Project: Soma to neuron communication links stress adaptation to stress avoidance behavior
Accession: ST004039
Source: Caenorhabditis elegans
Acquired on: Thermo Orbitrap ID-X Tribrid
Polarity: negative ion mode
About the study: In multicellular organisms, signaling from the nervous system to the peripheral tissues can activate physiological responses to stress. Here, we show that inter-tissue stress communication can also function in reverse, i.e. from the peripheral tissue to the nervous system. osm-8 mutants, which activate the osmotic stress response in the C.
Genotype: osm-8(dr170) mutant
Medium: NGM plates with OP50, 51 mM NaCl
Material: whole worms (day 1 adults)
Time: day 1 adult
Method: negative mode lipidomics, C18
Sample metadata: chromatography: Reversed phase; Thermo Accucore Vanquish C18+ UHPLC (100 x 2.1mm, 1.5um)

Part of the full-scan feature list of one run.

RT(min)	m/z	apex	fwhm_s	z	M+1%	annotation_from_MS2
15.75	741.320	7.8e5	8	1	31
15.75	967.695	4.6e5	8	1	51
15.77	728.560	1.7e7	8	1	46
15.77	395.389	2.0e6	8	1	26	C26H51O2-
15.77	738.345	6.9e5	8	1	36
15.77	1458.127	4.7e5	6	1	85	C82H159N2O14P2-
15.80	690.544	1.1e6	9	1	36
15.80	1474.122	3.8e5	6	1	89
15.82	744.554	1.2e7	9	1	45
15.82	654.568	1.2e6	8	1	50	C39H76NO6-
15.82	740.559	5.6e5	8	1	50	C42H79NO7P-
15.82	826.557	5.5e5	9	1	47
15.82	594.546	4.6e5	8	1	34
15.82	657.542	3.0e5	8	1	34
15.85	714.544	3.8e6	9	1	42	C40H78NO7P [M-H]-
15.85	861.669	3.2e5	9	1	49
15.85	834.622	2.8e5	8	1	60	C45H89NO10P-
15.88	752.559	4.0e6	8	1	49
15.88	699.541	1.8e6	9	1	42
15.93	872.637	3.4e6	8	1	54	PC 38:2, C46H88NO8P [M+CH3COO]-
15.95	831.659	4.9e6	9	1	51
15.95	686.594	1.0e6	6	1	49	C40H80NO7-
15.95	626.573	4.6e5	6	1	37	C38H76NO5-
15.98	913.662	4.2e5	8	1	49
15.98	802.596	3.5e5	8	1	56
16.00	695.583	1.6e6	8	1	50	C42H79O7-
16.05	742.575	9.4e5	6	1	45
16.10	844.651	1.3e7	8	1	53	C47H90NO11-
16.10	716.560	3.7e6	9	1	52	C40H80NO7P [M-H]-
16.10	784.629	2.0e6	8	1	51	C45H86NO9-
16.10	847.625	1.8e6	8	1	49
16.10	926.654	6.8e5	9	1	64
16.10	820.607	6.4e5	9	1	51
16.10	713.630	4.0e5	6	1	54
16.10	677.536	3.3e5	14	-	-
16.10	906.666	3.2e5	8	1	59
16.13	727.609	2.9e6	8	1	51
16.13	861.669	1.9e6	9	1	51	C47H94N2O9P-
16.13	740.560	1.9e6	8	1	42
16.15	714.544	5.9e6	8	1	44	C40H78NO7P [M-H]-
16.18	754.575	2.3e6	8	1	46	C43H82NO7P [M-H]-
16.18	796.547	3.7e5	8	1	48
16.23	701.536	3.9e6	8	1	49
16.23	729.591	2.1e6	8	1	45	C41H82N2O6P-
16.28	699.541	1.4e6	8	1	44
16.28	758.570	8.5e5	8	1	42	PE 37:1, C42H82NO8P [M-H]-
16.28	732.555	7.4e5	8	1	39	PE 35:0, C40H80NO8P [M-H]-
16.28	713.630	3.8e5	6	-	-
16.31	770.570	2.8e6	11	1	49
16.31	876.677	4.0e5	8	1	48	C48H94NO12-
16.33	893.695	1.4e6	9	1	52
16.33	651.520	6.7e5	6	1	48
16.36	742.575	1.5e7	8	1	44
16.36	409.405	6.6e6	8	1	29
16.36	646.564	1.8e6	6	1	44
16.36	824.578	7.6e5	9	1	46
16.36	886.653	4.3e5	11	1	44	PC 39:2, C47H90NO8P [M+CH3COO]-
16.36	1486.159	3.4e5	6	1	89
16.38	1460.143	3.5e5	8	1	86
16.41	716.560	1.2e7	8	1	44
16.41	860.637	8.9e5	9	1	59	PC 37:1, C45H88NO8P [M+CH3COO]-
16.41	832.643	4.8e5	9	1	52	C44H88NO7P [M+CH3COO]-
16.43	798.562	7.0e5	8	1	50
16.51	754.575	1.6e6	6	1	48
16.51	820.585	4.0e5	6	1	66	PE 42:5, C47H84NO8P [M-H]-
16.51	833.674	2.8e5	11	1	50
16.53	758.570	9.2e5	9	1	55	PE 37:1, C42H82NO8P [M-H]-
16.53	638.573	6.8e5	8	1	40
16.53	741.588	4.1e5	6	-	-
16.53	704.560	3.6e5	8	1	35	C39H80NO7P [M-H]-
16.56	668.583	1.0e7	8	1	44	C40H78NO6-
16.56	608.562	3.0e6	8	1	40	C38H74NO4-
16.56	671.558	2.2e6	8	1	45
16.56	768.544	5.8e5	8	1	63
16.56	728.603	3.8e5	8	-	-
16.58	728.560	5.6e7	8	1	46	C41H80NO7P [M-H]-
16.58	1458.127	2.2e6	8	1	97	C82H159N2O14P2-
16.58	810.562	1.4e6	12	1	44
16.58	1338.128	6.0e5	8	1	99
16.58	644.539	5.9e5	8	1	40
16.58	313.078	5.8e5	8	-	-
16.58	768.591	3.1e5	8	1	38
16.58	722.554	2.9e5	8	-	-
16.61	796.585	3.9e5	9	1	68	PE 40:3, C45H84NO8P [M-H]-
16.64	409.405	3.2e5	8	-	-
16.66	709.598	3.2e5	6	-	-	C43H81O7-
16.69	700.609	8.1e6	6	1	46	C41H82NO7-
16.69	640.588	3.6e6	6	1	42
16.69	703.584	2.2e6	6	1	45
16.69	845.674	9.0e5	8	1	44
16.69	676.565	8.6e5	6	1	47	C39H79ClNO5-
16.69	800.571	8.0e5	6	1	57
16.69	762.625	3.8e5	6	-	-
16.69	782.613	3.4e5	6	1	49
16.71	756.591	1.7e6	6	1	54
16.71	817.559	6.1e5	9	1	45
16.71	784.585	4.5e5	8	-	-
16.74	623.573	1.7e6	9	1	41	C38H75N2O4-
16.74	665.536	7.9e5	14	1	46
16.76	744.591	4.1e5	8	1	42
16.79	758.570	3.6e6	9	1	47	PE 37:1, C42H82NO8P [M-H]-
16.79	858.667	1.6e6	8	1	54	C48H92NO11-
16.79	754.575	1.4e6	9	1	52	C43H81NO7P-
16.79	704.560	4.3e5	8	1	37
16.81	730.575	4.9e7	9	1	45
16.81	1462.158	1.8e6	6	1	96	C82H163N2O14P2-
16.81	812.578	1.4e6	11	1	45
16.84	875.685	3.7e6	9	1	52
16.84	529.462	1.2e6	8	1	36
16.84	641.518	4.4e5	6	-	-
16.91	784.585	7.5e5	8	1	51	PE 39:2, C44H84NO8P [M-H]-
16.94	890.693	2.1e6	8	1	53	C49H96NO12-
16.94	830.671	4.9e5	8	1	46	C47H92NO10-
16.94	599.526	3.9e5	6	1	36
16.99	716.560	7.2e5	8	1	46	C40H79NO7P-
16.99	682.599	5.8e5	8	1	50
16.99	907.711	3.8e5	9	1	53
17.02	756.591	2.3e6	8	1	50	C43H83NO7P-
17.02	679.552	7.4e5	12	1	45
17.02	838.593	2.7e5	8	1	51
17.04	773.617	4.2e5	8	1	43	C43H87N2O7P [M-H]-
17.09	859.690	3.8e5	8	-	-	C48H96N2O8P-
17.12	703.552	4.4e5	8	1	49
17.12	423.421	3.7e5	11	-	-
17.14	772.586	3.4e6	8	1	48
17.14	854.588	3.1e5	8	1	65
17.17	872.682	1.6e6	6	1	54	C49H94NO11-
17.17	769.351	1.4e6	6	1	33
17.17	766.376	1.2e6	6	1	33
17.17	718.575	9.2e5	8	1	51
17.19	742.575	3.8e6	9	1	49
17.19	652.588	2.3e6	6	1	40
17.19	1366.160	3.1e5	6	1	104
17.19	655.563	2.9e5	6	1	42
17.22	682.599	5.1e7	6	1	46	C41H80NO6-
17.22	622.578	1.4e7	6	1	45
17.22	685.573	8.4e6	8	1	45
17.22	782.560	2.6e6	8	1	55
17.22	658.555	2.1e6	9	1	43
17.22	764.602	1.4e6	8	1	48
17.22	744.614	1.4e6	8	1	51
17.22	1306.184	9.1e5	6	1	81
17.22	736.570	7.9e5	8	1	50
17.22	889.700	7.5e5	9	1	49	C49H98N2O9P-
17.22	768.635	4.5e5	9	1	64
17.24	723.614	7.0e6	6	1	46	C44H83O7-
17.24	727.573	4.1e6	9	1	44
17.24	1347.199	5.1e5	6	1	92
17.24	668.583	5.1e5	8	1	35	C40H78NO6-
17.24	313.078	4.9e5	6	-	-
17.24	730.547	3.4e5	14	1	42
17.24	772.537	3.3e5	6	-	-
17.24	805.617	3.3e5	6	-	-
17.24	906.848	2.8e5	8	1	41
17.32	714.625	1.5e6	6	1	45	C40H81NO5 [M+CH3COO]-
17.32	859.690	7.0e5	9	1	55	C48H96N2O8P-
17.32	654.604	5.9e5	6	1	43
17.32	717.599	4.9e5	8	1	52
17.35	755.640	3.5e6	6	1	54
17.35	753.624	3.5e5	6	-	-
17.35	758.615	3.4e5	5	1	39
17.37	872.682	8.0e6	8	1	54	C49H94NO11-
17.37	423.421	1.3e6	6	1	28
17.37	527.447	1.2e6	6	1	37
17.37	812.660	1.0e6	8	1	48	C47H90NO9-
17.37	875.657	9.7e5	8	1	53
17.37	954.685	7.0e5	8	1	53
17.37	848.638	4.4e5	8	1	56
17.40	744.591	3.4e6	8	1	47
17.40	742.575	3.0e6	8	1	46
17.40	772.586	1.2e6	8	1	52	PE 38:1, C43H84NO8P [M-H]-
17.40	826.594	2.7e5	9	-	-
17.45	889.701	8.2e5	9	1	55	C49H98N2O9P-
17.47	798.601	9.5e5	6	1	51
17.52	904.709	5.0e5	8	1	59	C50H98NO12-
17.55	727.573	3.1e6	8	1	46
17.55	730.547	3.3e5	8	1	45
17.57	696.615	1.4e6	8	1	43	C42H82NO6-
17.57	699.589	5.0e5	8	1	41
17.57	921.727	4.4e5	9	1	54
17.60	744.591	5.8e6	6	1	46
17.60	826.594	6.6e5	6	1	45
17.60	679.552	4.9e5	12	1	48
17.60	636.593	3.5e5	8	1	51
17.65	654.604	4.5e5	8	1	44	C38H77NO3 [M+CH3COO]-
17.65	841.640	3.4e5	6	1	59
17.68	728.641	8.4e5	6	1	44	C41H83NO5 [M+CH3COO]-
17.70	786.601	1.3e6	8	1	51	PE 39:1, C44H86NO8P [M-H]-
17.70	684.615	3.6e5	6	1	42
17.73	756.591	1.1e6	8	1	46
17.73	886.698	8.2e5	8	1	55	C50H96NO11-
17.75	642.560	7.4e5	8	1	49
17.78	666.604	1.5e7	8	1	45
17.78	696.614	9.2e6	8	1	48	C42H82NO6-
17.78	669.579	3.1e6	8	1	43
17.78	636.593	2.5e6	8	1	39
17.78	699.589	2.2e6	8	1	49
17.78	437.436	1.3e6	8	1	39
17.78	766.565	1.0e6	8	1	63
17.78	672.570	8.3e5	8	1	39
